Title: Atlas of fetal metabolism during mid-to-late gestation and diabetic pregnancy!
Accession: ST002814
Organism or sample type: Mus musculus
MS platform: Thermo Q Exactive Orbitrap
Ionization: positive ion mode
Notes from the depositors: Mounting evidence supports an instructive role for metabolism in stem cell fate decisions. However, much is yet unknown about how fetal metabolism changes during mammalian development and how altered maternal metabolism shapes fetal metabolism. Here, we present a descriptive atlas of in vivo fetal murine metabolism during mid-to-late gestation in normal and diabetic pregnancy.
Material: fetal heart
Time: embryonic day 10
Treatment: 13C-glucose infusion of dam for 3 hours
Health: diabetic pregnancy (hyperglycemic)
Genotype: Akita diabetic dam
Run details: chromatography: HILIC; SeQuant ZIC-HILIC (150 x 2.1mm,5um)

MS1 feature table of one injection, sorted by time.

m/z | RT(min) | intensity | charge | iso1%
157.0744 | 7.96 | 1.1e5 | - | -
291.0853 | 7.96 | 9.5e4 | - | -
273.0757 | 7.96 | 8.2e4 | - | -
233.0772 | 7.96 | 7.6e4 | - | -
393.1182 | 7.96 | 5.4e4 | - | -
282.0509 | 7.96 | 4.0e4 | - | -
156.0507 | 7.96 | 3.4e4 | - | -
657.2759 | 7.96 | 2.5e4 | - | -
257.1534 | 7.96 | 2.3e4 | - | -
326.1087 | 7.96 | 2.2e4 | - | -
321.1402 | 7.96 | 2.1e4 | - | -
309.0885 | 8.01 | 1.2e5 | - | -
310.0571 | 8.01 | 1.1e5 | - | -
203.1146 | 8.01 | 1.0e5 | - | -
148.0533 | 8.01 | 8.7e4 | - | -
293.0928 | 8.01 | 5.4e4 | - | -
148.0474 | 8.01 | 4.7e4 | - | -
435.1288 | 8.06 | 2.2e5 | 1 | 33
184.0371 | 8.06 | 2.1e5 | - | -
148.1093 | 8.06 | 2.0e5 | 1 | 19
331.0703 | 8.06 | 1.1e5 | - | -
88.1129 | 8.06 | 1.1e5 | - | -
98.9839 | 8.06 | 9.8e4 | - | -
202.0712 | 8.06 | 9.2e4 | - | -
477.1619 | 8.06 | 7.5e4 | - | -
175.1084 | 8.06 | 6.5e4 | - | -
175.0718 | 8.06 | 4.7e4 | - | -
154.0446 | 8.06 | 4.1e4 | - | -
457.1101 | 8.06 | 2.4e4 | - | -
339.1434 | 8.11 | 2.6e5 | - | -
399.1304 | 8.11 | 2.6e5 | - | -
359.1488 | 8.11 | 2.1e5 | - | -
493.1238 | 8.11 | 1.9e5 | 1 | 36
148.0667 | 8.11 | 1.5e5 | - | -
84.0453 | 8.11 | 1.2e5 | - | -
148.0366 | 8.11 | 9.5e4 | - | -
148.0862 | 8.11 | 9.5e4 | - | -
339.1087 | 8.11 | 6.9e4 | - | -
331.1269 | 8.11 | 5.2e4 | - | -
103.0590 | 8.11 | 3.5e4 | - | -
250.0938 | 8.11 | 3.3e4 | - | -
173.1371 | 8.11 | 3.0e4 | - | -
71.0731 | 8.11 | 3.0e4 | - | -
144.1024 | 8.11 | 2.6e4 | - | -
515.1064 | 8.11 | 2.5e4 | - | -
441.1488 | 8.11 | 2.5e4 | - | -
168.0442 | 8.16 | 2.8e5 | - | -
102.0557 | 8.16 | 2.2e5 | - | -
125.0000 | 8.16 | 1.7e5 | - | -
149.0581 | 8.16 | 1.1e5 | - | -
351.1106 | 8.16 | 1.1e5 | - | -
582.2120 | 8.16 | 1.0e5 | - | -
318.0485 | 8.16 | 9.7e4 | - | -
550.2065 | 8.16 | 7.1e4 | - | -
161.1286 | 8.16 | 6.8e4 | - | -
86.0965 | 8.16 | 6.3e4 | - | -
578.2277 | 8.16 | 5.5e4 | - | -
80.9737 | 8.16 | 4.9e4 | - | -
104.1069 | 8.16 | 3.5e4 | - | -
377.1510 | 8.16 | 3.2e4 | - | -
91.7842 | 8.16 | 3.1e4 | - | -
117.0664 | 8.16 | 2.6e4 | - | -
389.1223 | 8.21 | 2.9e5 | - | -
118.0617 | 8.21 | 2.9e5 | - | -
184.0602 | 8.21 | 2.5e5 | - | -
184.0873 | 8.21 | 2.4e5 | - | -
297.5890 | 8.21 | 1.7e5 | - | -
359.1693 | 8.21 | 1.3e5 | - | -
136.0503 | 8.21 | 9.7e4 | - | -
263.0503 | 8.21 | 8.3e4 | - | -
164.0742 | 8.21 | 7.5e4 | - | -
246.0801 | 8.21 | 5.4e4 | - | -
421.1126 | 8.21 | 3.7e4 | - | -
148.0754 | 8.21 | 3.6e4 | - | -
353.0522 | 8.21 | 2.2e4 | - | -
159.0768 | 8.27 | 2.8e5 | - | -
222.0297 | 8.27 | 2.4e5 | - | -
148.0115 | 8.27 | 1.2e5 | - | -
148.0677 | 8.27 | 1.1e5 | - | -
336.1408 | 8.27 | 9.9e4 | - | -
381.1040 | 8.27 | 8.6e4 | - | -
148.0397 | 8.27 | 7.0e4 | - | -
417.1439 | 8.27 | 4.5e4 | - | -
361.1546 | 8.27 | 4.0e4 | - | -
183.8658 | 8.27 | 3.6e4 | - | -
144.0660 | 8.32 | 1.9e5 | - | -
158.0452 | 8.32 | 1.4e5 | - | -
170.0426 | 8.32 | 1.3e5 | - | -
339.0936 | 8.32 | 1.1e5 | - | -
106.0869 | 8.32 | 1.0e5 | - | -
285.1199 | 8.32 | 9.9e4 | - | -
264.0481 | 8.32 | 9.1e4 | - | -
284.0333 | 8.32 | 9.1e4 | - | -
373.1646 | 8.32 | 7.3e4 | - | -
198.0851 | 8.32 | 7.3e4 | - | -
490.1778 | 8.32 | 6.5e4 | - | -
384.1157 | 8.32 | 5.0e4 | - | -
361.0750 | 8.32 | 4.9e4 | - | -
217.0477 | 8.32 | 4.6e4 | - | -
246.1567 | 8.32 | 4.2e4 | - | -
156.0574 | 8.32 | 4.1e4 | - | -
548.1729 | 8.32 | 3.9e4 | - | -
366.0250 | 8.32 | 3.9e4 | - | -
274.1041 | 8.32 | 3.3e4 | - | -
160.0973 | 8.32 | 2.6e4 | - | -
168.0296 | 8.38 | 2.5e5 | - | -
184.0101 | 8.38 | 2.1e5 | - | -
116.0348 | 8.38 | 1.3e5 | - | -
88.0401 | 8.38 | 1.1e5 | 1 | 13
340.0286 | 8.38 | 1.0e5 | - | -
198.0375 | 8.38 | 9.1e4 | - | -
358.1229 | 8.38 | 6.5e4 | - | -
428.1796 | 8.38 | 5.8e4 | - | -
134.0274 | 8.38 | 4.8e4 | - | -
212.0536 | 8.38 | 3.8e4 | - | -
117.0381 | 8.38 | 2.6e4 | - | -
135.0425 | 8.38 | 1.7e4 | - | -
110.0720 | 8.43 | 2.7e5 | 1 | 5
156.0270 | 8.43 | 1.7e5 | - | -
238.0927 | 8.43 | 9.8e4 | - | -
178.0092 | 8.43 | 7.5e4 | - | -
156.0984 | 8.43 | 6.0e4 | - | -
288.0380 | 8.43 | 5.1e4 | - | -
156.0702 | 8.43 | 4.2e4 | - | -
271.1043 | 8.43 | 3.9e4 | - | -
378.0704 | 8.43 | 3.4e4 | - | -
221.1135 | 8.43 | 2.4e4 | - | -
226.0385 | 8.43 | 2.3e4 | - | -
245.0615 | 8.43 | 2.2e4 | - | -
576.1945 | 8.43 | 2.2e4 | - | -
348.0708 | 8.43 | 2.1e4 | - | -
197.0415 | 8.43 | 2.0e4 | - | -
193.0952 | 8.43 | 2.0e4 | - | -
504.1937 | 8.43 | 2.0e4 | - | -
186.1494 | 8.43 | 1.5e4 | - | -
166.0980 | 8.43 | 1.3e4 | - | -
365.1062 | 8.48 | 3.1e5 | 1 | 14
476.1622 | 8.48 | 1.0e5 | - | -
195.0035 | 8.48 | 8.6e4 | - | -
381.0800 | 8.48 | 5.5e4 | - | -
306.0589 | 8.48 | 5.1e4 | - | -
156.0840 | 8.48 | 4.8e4 | - | -
560.0806 | 8.48 | 4.5e4 | - | -
134.0036 | 8.48 | 4.4e4 | - | -
511.0978 | 8.48 | 4.3e4 | - | -
302.0642 | 8.48 | 4.0e4 | - | -
456.2019 | 8.48 | 3.8e4 | - | -
325.1134 | 8.48 | 2.5e4 | - | -
308.0649 | 8.48 | 2.0e4 | - | -
166.1079 | 8.48 | 1.9e4 | - | -
309.0947 | 8.48 | 1.9e4 | - | -
156.0643 | 8.48 | 1.9e4 | - | -
236.0736 | 8.48 | 1.6e4 | - | -
187.0194 | 8.48 | 1.5e4 | - | -
213.1601 | 8.48 | 1.4e4 | - | -
173.0215 | 8.54 | 2.7e5 | - | -
212.0602 | 8.54 | 8.0e4 | - | -
282.1189 | 8.54 | 7.5e4 | - | -
212.1286 | 8.54 | 7.5e4 | - | -
260.0882 | 8.54 | 6.9e4 | - | -
184.1425 | 8.54 | 6.3e4 | - | -
316.1339 | 8.54 | 5.8e4 | - | -
156.0557 | 8.54 | 5.0e4 | - | -
298.1017 | 8.54 | 4.9e4 | - | -
292.1031 | 8.54 | 4.7e4 | - | -
188.0556 | 8.54 | 4.0e4 | - | -
313.1241 | 8.54 | 3.8e4 | - | -
190.0477 | 8.54 | 3.5e4 | - | -
249.1089 | 8.54 | 2.6e4 | - | -
201.1604 | 8.54 | 2.4e4 | - | -
156.1037 | 8.54 | 2.2e4 | - | -
192.1601 | 8.54 | 2.1e4 | - | -
345.1329 | 8.54 | 2.1e4 | - | -
145.0500 | 8.54 | 2.0e4 | - | -
182.0455 | 8.54 | 1.8e4 | - | -
145.9859 | 8.54 | 1.5e4 | - | -
204.1237 | 8.54 | 1.2e4 | - | -
306.0762 | 8.54 | 1.2e4 | - | -
199.1698 | 8.54 | 1.2e4 | - | -
247.0932 | 8.54 | 1.1e4 | - | -
129.0664 | 8.54 | 9.1e3 | - | -
431.0737 | 8.59 | 8.4e4 | - | -
324.1505 | 8.59 | 6.7e4 | - | -
343.1240 | 8.59 | 6.3e4 | - | -
172.0723 | 8.59 | 6.3e4 | - | -
561.1988 | 8.59 | 5.5e4 | 1 | 33
741.1275 | 8.59 | 3.9e4 | - | -
212.0789 | 8.59 | 3.4e4 | - | -
136.0973 | 8.59 | 2.5e4 | - | -
255.0094 | 8.59 | 2.3e4 | - | -
347.0255 | 8.59 | 2.2e4 | - | -
432.2389 | 8.59 | 1.9e4 | - | -
417.0919 | 8.59 | 1.8e4 | - | -
142.0867 | 8.59 | 1.8e4 | - | -
262.0395 | 8.59 | 1.7e4 | - | -
112.0512 | 8.59 | 1.7e4 | - | -
263.0876 | 8.59 | 1.5e4 | - | -
185.0562 | 8.59 | 1.4e4 | - | -
342.2031 | 8.59 | 1.2e4 | - | -
143.0819 | 8.59 | 1.1e4 | - | -
238.1806 | 8.59 | 8.4e3 | - | -
205.0825 | 8.64 | 2.6e5 | 1 | 8
325.0437 | 8.64 | 1.4e5 | 1 | 17
212.0850 | 8.64 | 9.8e4 | - | -
395.1098 | 8.64 | 9.8e4 | - | -
308.0917 | 8.64 | 9.3e4 | - | -
342.0704 | 8.64 | 3.4e4 | - | -
536.0802 | 8.64 | 3.3e4 | - | -
237.9969 | 8.64 | 3.0e4 | - | -
312.0029 | 8.64 | 3.0e4 | - | -
290.2694 | 8.64 | 2.8e4 | - | -
551.2028 | 8.64 | 2.4e4 | - | -
863.0890 | 8.64 | 1.7e4 | - | -
445.1137 | 8.64 | 1.6e4 | - | -
256.0075 | 8.64 | 1.6e4 | - | -
401.2488 | 8.64 | 1.4e4 | - | -
173.0926 | 8.64 | 1.3e4 | - | -
365.2077 | 8.64 | 1.3e4 | - | -
196.0811 | 8.64 | 1.1e4 | - | -
169.1229 | 8.64 | 1.0e4 | - | -
99.0561 | 8.64 | 8.8e3 | - | -
234.0256 | 8.70 | 3.1e5 | 1 | 5
423.1317 | 8.70 | 2.9e5 | 1 | 13
204.0872 | 8.70 | 1.9e5 | 1 | 11
819.1265 | 8.70 | 1.6e5 | 1 | 28
290.0210 | 8.70 | 1.5e5 | - | -
630.0727 | 8.70 | 1.3e5 | 1 | 27
445.0617 | 8.70 | 1.1e5 | - | -
216.0150 | 8.70 | 1.0e5 | - | -
213.0408 | 8.70 | 6.1e4 | - | -
841.1090 | 8.70 | 4.9e4 | - | -
634.1157 | 8.70 | 4.7e4 | - | -
614.1105 | 8.70 | 4.4e4 | - | -
260.0537 | 8.70 | 4.2e4 | - | -
249.9995 | 8.70 | 3.9e4 | - | -
483.0467 | 8.70 | 3.7e4 | - | -
180.0874 | 8.70 | 3.4e4 | - | -
304.1022 | 8.70 | 2.6e4 | - | -
652.0543 | 8.70 | 2.6e4 | - | -
422.0364 | 8.70 | 2.5e4 | - | -
275.0395 | 8.70 | 2.2e4 | - | -
138.0554 | 8.70 | 2.0e4 | - | -
631.1366 | 8.70 | 1.9e4 | - | -
175.0831 | 8.70 | 1.9e4 | - | -
210.0615 | 8.70 | 1.8e4 | - | -
157.0976 | 8.70 | 1.8e4 | - | -
256.2640 | 8.70 | 1.8e4 | - | -
172.0973 | 8.70 | 1.6e4 | - | -
291.0172 | 8.70 | 1.5e4 | - | -
89.0717 | 8.70 | 1.5e4 | - | -
159.1496 | 8.70 | 1.4e4 | - | -
195.0171 | 8.70 | 1.4e4 | - | -
191.0425 | 8.70 | 1.3e4 | - | -
168.0694 | 8.70 | 1.2e4 | - | -
169.1341 | 8.70 | 1.1e4 | - | -
323.1468 | 8.70 | 9.7e3 | - | -
188.0923 | 8.70 | 9.3e3 | - | -
189.1235 | 8.70 | 8.5e3 | - | -
128.1075 | 8.70 | 8.4e3 | - | -
171.0058 | 8.75 | 1.9e5 | - | -
191.0668 | 8.75 | 1.6e5 | - | -
188.0324 | 8.75 | 1.1e5 | - | -
615.1557 | 8.75 | 9.3e4 | 1 | 28
428.0376 | 8.75 | 6.6e4 | - | -
192.0330 | 8.75 | 5.0e4 | - | -
263.0086 | 8.75 | 4.7e4 | - | -
404.0240 | 8.75 | 4.2e4 | - | -
280.0352 | 8.75 | 3.6e4 | - | -
211.9613 | 8.75 | 3.3e4 | - | -
321.1403 | 8.75 | 3.0e4 | - | -
212.1369 | 8.75 | 3.0e4 | - | -
442.1862 | 8.75 | 2.5e4 | - | -
174.0159 | 8.75 | 2.4e4 | - | -
206.0673 | 8.75 | 2.1e4 | - | -
323.1820 | 8.75 | 1.7e4 | - | -
646.0417 | 8.75 | 1.6e4 | - | -
515.1491 | 8.75 | 1.5e4 | - | -
300.0389 | 8.75 | 1.4e4 | - | -
124.0417 | 8.75 | 1.2e4 | - | -
206.0431 | 8.75 | 1.1e4 | - | -
257.1694 | 8.75 | 1.1e4 | - | -
239.1496 | 8.75 | 8.0e3 | - | -
217.1552 | 8.80 | 3.1e5 | 1 | 11
235.0931 | 8.80 | 2.0e5 | - | -
90.0922 | 8.80 | 1.4e5 | - | -
272.0883 | 8.80 | 8.7e4 | - | -
169.0249 | 8.80 | 7.5e4 | - | -
212.0543 | 8.80 | 4.7e4 | - | -
262.0693 | 8.80 | 4.2e4 | - | -
324.1297 | 8.80 | 4.1e4 | - | -
192.9878 | 8.80 | 4.0e4 | - | -
212.1170 | 8.80 | 3.1e4 | - | -
186.0514 | 8.80 | 3.0e4 | - | -
290.0989 | 8.80 | 2.0e4 | - | -
223.0927 | 8.80 | 2.0e4 | - | -
277.1399 | 8.80 | 1.7e4 | - | -
255.0650 | 8.80 | 1.6e4 | - | -
156.1046 | 8.80 | 1.4e4 | - | -
184.1336 | 8.80 | 1.3e4 | - | -
214.9698 | 8.80 | 1.3e4 | - | -
353.0629 | 8.86 | 2.6e5 | - | -
257.1540 | 8.86 | 7.1e4 | - | -
749.1098 | 8.86 | 6.5e4 | - | -
375.0449 | 8.86 | 5.7e4 | - | -
450.1286 | 8.86 | 5.7e4 | - | -
309.1663 | 8.86 | 5.4e4 | - | -
296.0984 | 8.86 | 4.2e4 | - | -
312.0251 | 8.86 | 3.7e4 | - | -
156.0709 | 8.86 | 3.4e4 | - | -
382.2014 | 8.86 | 2.5e4 | - | -
103.0622 | 8.86 | 1.9e4 | - | -
334.0069 | 8.86 | 1.7e4 | - | -
275.1719 | 8.86 | 1.5e4 | - | -
289.1626 | 8.86 | 1.4e4 | - | -
347.1682 | 8.86 | 1.3e4 | - | -
139.0507 | 8.86 | 1.0e4 | - | -
166.0868 | 8.86 | 9.4e3 | - | -
113.1080 | 8.86 | 9.3e3 | - | -
325.0932 | 8.92 | 7.2e4 | - | -
494.0824 | 8.92 | 4.8e4 | - | -
422.1260 | 8.92 | 4.8e4 | - | -
382.1351 | 8.92 | 3.9e4 | - | -
204.1349 | 8.92 | 3.7e4 | - | -
241.0497 | 8.92 | 2.2e4 | - | -
293.0849 | 8.92 | 1.9e4 | - | -
171.0882 | 8.92 | 1.6e4 | - | -
142.0150 | 8.92 | 1.3e4 | - | -
234.0776 | 8.97 | 3.1e5 | 1 | 8
424.0654 | 8.97 | 2.9e5 | - | -
305.0280 | 8.97 | 2.6e5 | - | -
353.1149 | 8.97 | 2.2e5 | 1 | 9
220.0043 | 8.97 | 1.4e5 | - | -
250.0515 | 8.97 | 1.3e5 | - | -
232.1410 | 8.97 | 1.1e5 | - | -
343.0130 | 8.97 | 1.0e5 | - | -
446.0475 | 8.97 | 9.7e4 | - | -
185.9909 | 8.97 | 7.4e4 | - | -
327.0097 | 8.97 | 6.6e4 | - | -
205.0356 | 8.97 | 6.2e4 | - | -
349.0550 | 8.97 | 4.7e4 | - | -
146.1656 | 8.97 | 4.4e4 | - | -
364.9949 | 8.97 | 4.3e4 | - | -
179.9828 | 8.97 | 4.1e4 | - | -
241.9863 | 8.97 | 3.8e4 | - | -
205.0230 | 8.97 | 3.5e4 | - | -
262.0271 | 8.97 | 3.4e4 | - | -
246.0495 | 8.97 | 3.4e4 | - | -
375.0968 | 8.97 | 3.0e4 | - | -
221.0000 | 8.97 | 2.7e4 | - | -
262.1514 | 8.97 | 2.7e4 | - | -
212.0555 | 8.97 | 2.5e4 | - | -
494.1345 | 8.97 | 2.5e4 | - | -
522.2043 | 8.97 | 2.4e4 | - | -
346.0417 | 8.97 | 1.8e4 | - | -
541.1655 | 8.97 | 1.7e4 | - | -
143.0240 | 8.97 | 1.5e4 | - | -
231.0272 | 8.97 | 1.4e4 | - | -
431.0921 | 8.97 | 1.2e4 | - | -
312.1325 | 8.97 | 1.2e4 | - | -
245.0904 | 8.97 | 1.1e4 | - | -
173.1176 | 8.97 | 8.3e3 | - | -
200.2016 | 8.97 | 8.3e3 | - | -
201.1128 | 8.97 | 6.9e3 | - | -
276.1561 | 9.02 | 2.5e5 | 1 | 12
262.1040 | 9.02 | 1.1e5 | 1 | 14
268.1033 | 9.02 | 7.0e4 | - | -
295.1506 | 9.02 | 6.3e4 | - | -
160.1085 | 9.02 | 4.7e4 | - | -
131.1184 | 9.02 | 4.4e4 | - | -
142.0210 | 9.02 | 3.5e4 | - | -
142.0449 | 9.02 | 3.1e4 | - | -
142.0223 | 9.02 | 3.0e4 | - | -
219.0273 | 9.02 | 1.6e4 | - | -
142.0192 | 9.02 | 1.6e4 | - | -
205.1190 | 9.02 | 1.2e4 | - | -
203.0532 | 9.08 | 1.8e5 | 1 | 6
244.0797 | 9.08 | 4.9e4 | - | -
221.0775 | 9.08 | 4.8e4 | - | -
422.9795 | 9.08 | 4.7e4 | - | -
283.9678 | 9.08 | 4.0e4 | - | -
248.0535 | 9.08 | 2.5e4 | - | -
372.0463 | 9.08 | 2.1e4 | - | -
190.1191 | 9.08 | 1.7e4 | - | -
142.0734 | 9.08 | 1.4e4 | - | -
218.1252 | 9.08 | 1.3e4 | - | -
152.1286 | 9.08 | 7.9e3 | - | -
415.2121 | 9.08 | 7.6e3 | - | -
253.1807 | 9.08 | 6.9e3 | - | -
324.0598 | 9.13 | 8.8e4 | 1 | 9
184.0247 | 9.13 | 8.8e4 | - | -
335.0744 | 9.13 | 7.6e4 | - | -
104.0949 | 9.13 | 6.2e4 | - | -
379.9370 | 9.13 | 6.1e4 | - | -
299.9706 | 9.13 | 5.9e4 | - | -
261.9858 | 9.13 | 5.2e4 | - | -
457.9267 | 9.13 | 3.8e4 | - | -
248.0770 | 9.13 | 2.4e4 | - | -
499.8970 | 9.13 | 2.2e4 | - | -
304.0798 | 9.13 | 2.1e4 | - | -
213.0163 | 9.13 | 2.0e4 | - | -
